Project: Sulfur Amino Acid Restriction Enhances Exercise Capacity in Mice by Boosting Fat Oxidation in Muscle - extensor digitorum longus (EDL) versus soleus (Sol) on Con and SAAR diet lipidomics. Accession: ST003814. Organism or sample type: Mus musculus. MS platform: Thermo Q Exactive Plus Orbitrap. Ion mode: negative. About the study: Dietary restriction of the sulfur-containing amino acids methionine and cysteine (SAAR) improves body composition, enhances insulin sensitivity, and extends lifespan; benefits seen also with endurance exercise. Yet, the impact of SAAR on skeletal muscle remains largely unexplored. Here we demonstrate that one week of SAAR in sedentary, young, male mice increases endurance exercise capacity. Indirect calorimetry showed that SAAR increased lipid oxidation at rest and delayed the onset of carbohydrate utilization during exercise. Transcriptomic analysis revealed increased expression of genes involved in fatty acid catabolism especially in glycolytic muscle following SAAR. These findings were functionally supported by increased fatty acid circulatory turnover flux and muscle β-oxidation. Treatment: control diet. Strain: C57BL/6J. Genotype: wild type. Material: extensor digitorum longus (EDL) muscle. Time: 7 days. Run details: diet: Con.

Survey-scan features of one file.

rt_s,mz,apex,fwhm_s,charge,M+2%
405,795.402,4.5e5,49,-,-
405,224.166,4.2e5,8,-,-
405,483.297,3.8e5,53,-,-
405,645.349,3.3e5,36,-,-
405,292.026,2.3e5,38,-,-
407,385.260,8.4e5,44,-,-
407,371.244,7.9e5,39,-,-
407,349.130,7.2e5,10,-,-
407,357.229,7.0e5,64,-,-
407,427.270,6.1e5,46,-,-
407,684.310,5.4e5,29,-,-
407,237.150,5.1e5,57,-,-
407,626.268,4.6e5,13,-,-
407,347.144,3.9e5,7,-,-
407,957.492,3.8e5,17,-,-
407,543.318,3.3e5,46,-,-
407,359.244,2.7e5,18,-,-
408,229.181,1.0e6,21,-,-
408,329.140,9.2e5,10,-,-
408,415.271,3.8e5,42,-,-
408,443.302,3.6e5,53,-,-
408,867.461,2.9e5,32,-,-
408,665.303,2.6e5,7,-,-
410,311.150,1.0e6,32,-,-
410,249.186,8.1e5,11,-,-
410,369.229,7.3e5,47,-,-
410,439.271,5.6e5,32,-,-
410,883.455,4.1e5,31,1,-
410,271.171,2.7e5,8,-,-
410,541.302,2.7e5,32,-,-
410,373.260,2.6e5,33,-,-
410,339.146,2.4e5,32,-,-
410,437.255,2.1e5,42,-,-
410,539.323,2.0e5,40,-,-
410,495.297,1.9e5,51,-,-
411,375.181,9.3e5,17,1,-
411,719.349,4.1e5,44,1,-
411,453.286,3.9e5,49,-,-
411,391.175,3.4e5,11,-,-
411,322.239,2.8e5,7,-,-
411,326.206,2.1e5,33,-,-
412,223.171,6.2e5,11,-,-
412,233.119,4.3e5,11,-,-
412,291.124,2.5e5,6,-,-
412,405.251,2.3e5,8,-,-
412,851.428,2.0e5,24,-,-
414,223.029,8.7e5,21,-,-
414,221.119,7.8e5,11,-,-
414,361.166,5.0e5,38,-,-
414,231.176,4.5e5,14,-,-
414,279.124,2.7e5,17,-,-
415,251.129,8.2e5,32,-,-
415,247.171,6.7e5,46,-,-
415,497.313,4.0e5,57,-,-
415,261.150,3.2e5,35,-,-
415,377.125,2.5e5,8,-,-
415,239.060,2.4e5,14,-,-
415,301.239,1.9e5,7,-,-
415,280.164,1.8e5,15,-,-
415,473.313,1.8e5,18,-,-
416,335.187,8.4e5,40,1,-
416,315.161,5.8e5,32,-,-
416,471.297,4.3e5,46,-,-
416,363.146,4.1e5,10,-,-
416,355.192,2.1e5,7,-,-
416,585.248,1.8e5,7,-,-
416,384.248,1.7e5,29,-,-
418,367.249,9.5e5,24,-,-
418,247.134,4.8e5,11,-,-
419,399.276,9.8e5,42,1,-
419,239.165,7.1e5,32,-,-
419,321.171,5.1e5,47,-,-
419,485.313,4.2e5,47,-,-
419,467.302,2.8e5,61,-,-
419,585.365,1.7e5,38,-,-
419,340.221,1.7e5,10,-,-
421,347.187,1.1e6,51,1,-
421,365.234,3.9e5,65,-,-
421,308.159,2.7e5,10,-,-
421,361.179,2.2e5,10,-,-
421,543.354,2.0e5,47,-,-
421,529.338,1.9e5,49,-,-
422,441.286,8.9e5,35,1,-
422,321.132,7.5e5,10,-,-
422,397.260,7.2e5,49,-,-
422,295.182,3.5e5,18,-,-
422,599.380,1.7e5,45,-,-
422,597.364,1.5e5,8,-,-
423,495.260,3.0e5,11,-,-
423,278.184,1.9e5,8,-,-
423,561.327,1.4e5,14,-,-
425,515.360,1.9e5,47,-,-
425,536.346,1.6e5,7,-,-
425,511.254,1.6e5,8,-,-
426,243.197,1.1e6,18,1,-
426,381.265,5.0e5,100,-,-
426,541.339,2.7e5,57,-,-
426,398.263,2.1e5,26,-,-
426,609.349,2.0e5,7,-,-
426,835.432,2.0e5,18,-,-
426,541.265,1.9e5,7,-,-
426,713.315,1.7e5,12,-,-
426,537.360,1.6e5,12,-,-
426,553.339,1.6e5,39,-,-
426,321.244,1.4e5,11,-,-
428,207.103,1.2e6,12,-,-
428,425.291,6.0e5,58,-,-
428,500.059,5.5e5,11,-,-
428,331.249,4.6e5,14,-,-
428,261.114,4.3e5,10,-,-
428,265.290,3.4e5,10,-,-
428,287.129,3.2e5,10,-,-
428,283.138,2.9e5,21,-,-
428,433.218,2.7e5,6,-,-
428,428.301,2.5e5,6,-,-
428,629.409,2.3e5,7,-,-
428,535.311,2.1e5,32,-,-
428,465.286,1.8e5,56,-,-
428,703.392,1.7e5,8,-,-
428,343.260,1.6e5,10,-,-
428,465.249,1.5e5,6,-,-
428,227.202,1.4e5,8,-,-
429,417.227,1.0e6,11,1,-
429,431.221,7.3e5,8,-,-
429,220.147,7.0e5,18,-,-
429,309.154,4.9e5,11,-,-
429,671.454,4.3e5,8,1,-
429,329.153,3.9e5,19,-,-
429,389.161,3.2e5,11,-,-
429,423.276,3.1e5,53,-,-
429,343.155,3.1e5,11,-,-
429,409.260,2.9e5,45,-,-
429,559.332,2.8e5,7,-,-
429,437.291,2.2e5,56,-,-
429,523.327,1.7e5,36,-,-
429,519.312,1.3e5,10,-,-
429,428.274,1.3e5,11,-,-
430,329.234,1.2e6,36,1,-
430,337.202,1.0e6,15,1,-
430,455.302,6.1e5,47,1,-
430,501.271,5.5e5,10,1,-
430,235.171,4.8e5,22,-,-
430,411.276,4.6e5,50,1,-
430,457.200,4.5e5,8,-,-
430,347.151,3.7e5,15,-,-
430,591.427,3.5e5,7,-,-
430,211.053,3.0e5,8,-,-
430,254.119,2.2e5,8,-,-
430,207.176,2.2e5,7,-,-
430,557.370,1.7e5,77,-,-
432,291.161,1.0e6,17,1,-
432,319.192,9.1e5,14,1,-
432,289.145,5.4e5,19,-,-
432,317.176,3.4e5,58,-,-
432,495.333,3.1e5,38,-,-
432,299.087,2.9e5,7,-,-
432,387.276,2.8e5,33,-,-
432,401.197,2.3e5,8,-,-
432,201.150,2.1e5,43,-,-
432,475.284,2.0e5,8,-,-
432,361.203,2.0e5,18,-,-
432,323.107,1.7e5,10,-,-
432,631.369,1.6e5,14,-,-
432,567.355,1.6e5,39,-,-
433,309.207,1.1e6,31,1,-
433,312.227,7.0e5,42,-,-
433,535.343,5.3e5,54,-,-
433,499.328,4.7e5,46,1,-
433,281.140,4.3e5,15,-,-
433,445.200,3.1e5,10,-,-
433,379.203,3.1e5,6,-,-
433,389.174,2.3e5,6,-,-
433,239.075,2.0e5,7,-,-
433,436.206,1.9e5,51,-,-
433,316.258,1.5e5,10,-,-
435,347.244,4.3e5,18,-,-
435,393.229,4.1e5,50,-,-
435,457.318,4.0e5,54,-,-
435,471.333,3.7e5,58,-,-
435,367.178,2.9e5,15,-,-
435,379.157,2.8e5,17,-,-
435,403.177,1.9e5,6,-,-
435,681.370,1.8e5,13,-,-
435,537.342,1.7e5,22,-,-
436,263.129,3.3e5,28,-,-
436,401.291,2.5e5,22,-,-
436,472.327,2.3e5,8,-,-
436,496.046,2.1e5,18,-,-
436,467.244,2.0e5,8,-,-
436,257.095,2.0e5,8,-,-
436,415.212,1.9e5,32,-,-
437,469.318,5.1e5,49,1,-
437,494.049,2.1e5,13,-,-
437,323.169,1.9e5,22,-,-
437,583.349,1.7e5,39,-,-
439,363.114,1.1e6,8,1,58
439,454.316,3.0e5,7,-,-
439,373.214,2.2e5,17,-,-
439,661.383,1.9e5,10,-,-
439,569.370,1.8e5,58,-,-
439,431.338,1.5e5,11,-,-
439,390.133,1.5e5,6,-,-
440,329.270,5.2e5,13,-,-
440,235.098,3.0e5,11,-,-
440,617.356,2.9e5,17,-,-
440,419.243,2.9e5,24,-,-
440,293.140,2.6e5,39,-,-
440,701.333,2.5e5,10,-,-
440,428.310,2.3e5,28,-,-
440,583.385,1.9e5,54,-,-
440,487.328,1.6e5,49,-,-
440,597.364,1.4e5,20,-,-
440,525.306,1.4e5,21,-,-
440,705.407,1.3e5,10,-,-
440,500.078,1.2e5,10,-,-
442,277.145,7.8e5,13,-,-
442,403.153,5.8e5,10,-,-
442,529.305,5.4e5,11,1,-
442,343.192,4.9e5,10,-,-
442,573.331,4.6e5,11,1,-
442,381.106,3.2e5,7,-,-
442,429.322,2.3e5,35,-,-
442,405.150,1.4e5,6,-,-
442,221.118,1.3e5,17,-,-
442,627.413,1.2e5,8,-,-
443,345.207,1.2e6,11,1,-
443,379.109,5.2e5,8,-,-
443,305.176,4.2e5,42,-,-
443,513.344,3.6e5,47,-,-
443,525.344,2.9e5,60,-,-
443,555.354,2.3e5,54,-,-
443,509.348,2.3e5,63,-,-
443,450.359,2.0e5,7,-,-
443,451.307,2.0e5,49,-,-
443,426.295,1.8e5,50,-,-
443,335.027,1.7e5,21,-,-
443,389.247,1.6e5,21,-,-
443,361.215,1.4e5,8,-,-
443,219.139,1.2e5,11,-,-
443,205.160,1.2e5,10,-,-
444,413.291,1.2e6,15,1,-
444,441.253,1.1e6,10,1,-
444,485.279,7.7e5,11,1,-
444,427.307,7.3e5,35,-,-
444,343.213,7.0e5,78,1,-
444,307.192,5.8e5,72,1,-
444,481.318,3.5e5,49,-,-
444,341.270,3.5e5,29,-,-
444,369.183,3.3e5,38,-,-
444,485.349,3.0e5,58,-,-
444,415.307,2.9e5,18,-,-
444,245.095,2.8e5,10,-,-
444,407.244,2.4e5,39,-,-
444,489.250,2.3e5,13,-,-
444,553.375,2.0e5,57,-,-
444,463.255,1.8e5,8,-,-
444,343.285,1.7e5,19,-,-
444,494.030,1.6e5,10,-,-
444,585.401,1.5e5,26,-,-
444,350.242,1.4e5,14,-,-
444,368.253,1.2e5,28,-,-
446,441.323,7.2e5,42,-,-
446,251.129,7.0e5,13,-,-
446,430.317,6.3e5,10,1,-
446,235.134,4.7e5,47,-,-
446,393.172,3.5e5,14,-,-
446,234.127,3.4e5,8,-,-
446,327.161,2.8e5,13,-,-
446,539.359,2.5e5,71,-,-
446,293.162,2.5e5,7,-,-
446,386.328,2.4e5,8,-,-
446,370.296,2.2e5,7,-,-
446,407.281,2.2e5,39,-,-
446,313.079,2.0e5,8,-,-
446,369.127,1.7e5,13,-,-
446,287.202,1.6e5,20,-,-
446,492.034,1.6e5,7,-,-
446,267.233,1.5e5,26,-,-
446,468.341,1.4e5,64,-,-
446,512.319,1.4e5,7,-,-
446,387.312,1.4e5,10,-,-
446,313.218,1.2e5,8,-,-
446,234.976,1.2e5,125,-,-
447,498.343,3.6e5,8,-,-
447,401.231,2.5e5,11,-,-
447,460.234,1.8e5,15,-,-
447,503.229,1.7e5,10,-,-
447,501.344,1.6e5,46,-,-
447,391.213,1.5e5,52,-,-
447,273.207,1.3e5,22,-,-
448,409.296,8.0e5,21,1,-
448,761.393,3.4e5,10,1,-
448,391.286,2.4e5,8,-,-
448,415.166,1.3e5,6,-,-
448,347.200,1.3e5,14,-,-
450,232.111,9.8e5,8,-,-
450,329.176,9.6e5,20,1,-
450,233.119,7.5e5,10,-,-
450,467.338,5.0e5,65,-,-
450,291.197,4.1e5,64,-,-
450,341.212,3.5e5,13,-,-
450,527.359,3.1e5,50,-,-
450,442.326,2.3e5,42,-,-
450,337.166,2.1e5,11,-,-
450,329.140,1.3e5,7,-,-
451,459.231,5.1e5,17,-,-
451,343.156,5.1e5,10,-,-
451,273.150,4.3e5,11,-,-
451,283.171,2.0e5,10,-,-
451,223.171,1.6e5,13,-,-
451,205.123,1.6e5,10,-,-
451,551.359,1.2e5,22,-,-
453,483.333,7.4e5,25,1,-
453,277.218,5.9e5,13,-,-
453,281.212,5.3e5,68,-,-
453,232.098,3.0e5,8,-,-
453,434.144,2.7e5,24,-,-
453,451.270,2.1e5,17,-,-
453,529.375,1.4e5,31,-,-
454,343.228,1.3e6,10,1,-
454,231.139,1.1e6,10,1,-
454,215.165,8.2e5,14,-,-
454,475.262,6.8e5,11,1,-
454,474.344,5.5e5,10,1,-
454,287.166,3.5e5,21,-,-
454,403.225,2.3e5,13,-,-
454,375.218,2.2e5,51,-,-
454,337.185,1.9e5,15,-,-
454,255.176,1.8e5,8,-,-
454,480.333,1.7e5,8,-,-
454,461.268,1.6e5,17,-,-
454,203.108,1.5e5,10,-,-
454,357.170,1.3e5,11,-,-
455,229.181,8.5e5,24,-,-
455,439.307,5.7e5,46,1,-
455,265.181,5.6e5,31,-,-
455,297.127,4.9e5,10,-,-
455,423.312,4.3e5,26,1,-
455,395.280,3.8e5,50,-,-
455,351.254,3.8e5,39,-,-
455,301.218,3.3e5,11,-,-
455,221.191,3.1e5,10,-,-
455,419.258,3.0e5,10,-,-
455,309.150,2.9e5,8,-,-
455,465.322,2.3e5,56,-,-
455,347.223,2.2e5,42,-,-
455,446.276,2.2e5,17,-,-
455,459.289,1.9e5,10,-,-
455,325.367,1.7e5,11,-,-
455,321.220,1.5e5,6,-,-
455,222.077,1.4e5,14,-,-
455,367.168,1.4e5,15,-,-
455,530.333,1.3e5,20,-,-
455,375.231,1.3e5,7,-,-
455,478.253,1.2e5,8,-,-
455,504.318,1.2e5,15,-,-
457,396.312,4.1e5,10,-,-
457,303.161,3.0e5,13,-,-
457,412.344,2.9e5,8,-,-
457,295.175,2.5e5,8,-,-
457,337.135,2.5e5,7,-,-
457,352.322,1.7e5,8,-,-
457,503.316,1.6e5,22,-,-
457,398.219,1.3e5,6,-,-
458,397.296,1.1e6,18,1,-
458,497.349,4.7e5,42,1,-
458,453.323,4.1e5,52,-,-
458,538.336,3.2e5,8,-,-
458,433.215,2.4e5,11,-,-
458,289.181,2.4e5,53,-,-
458,285.186,2.4e5,19,-,-
458,357.208,2.0e5,35,-,-
458,433.273,1.9e5,13,-,-
458,447.288,1.7e5,13,-,-
458,319.156,1.5e5,15,-,-
458,278.148,1.5e5,10,-,-
458,460.291,1.5e5,18,-,-
458,445.273,1.5e5,10,-,-
460,429.334,9.3e5,10,1,-
460,301.145,6.8e5,8,-,-
460,407.188,4.0e5,14,1,-
460,541.375,2.8e5,65,-,-
460,363.219,2.0e5,54,-,-
460,270.208,1.9e5,8,-,-
460,517.332,1.4e5,14,-,-
460,259.134,1.3e5,6,-,-
460,502.302,1.3e5,11,-,-
460,717.386,1.2e5,13,-,-
461,287.223,1.0e6,18,1,-
461,315.161,9.1e5,11,1,-
461,315.254,8.6e5,18,1,-
461,526.316,2.9e5,8,-,-
461,241.217,2.5e5,15,-,-
461,397.200,2.3e5,21,-,-
462,231.176,3.4e5,19,-,-
462,383.143,1.8e5,8,-,-
462,435.148,1.8e5,11,-,-
462,544.350,1.5e5,14,-,-
464,323.187,1.1e6,10,1,-
464,220.147,7.2e5,10,-,-
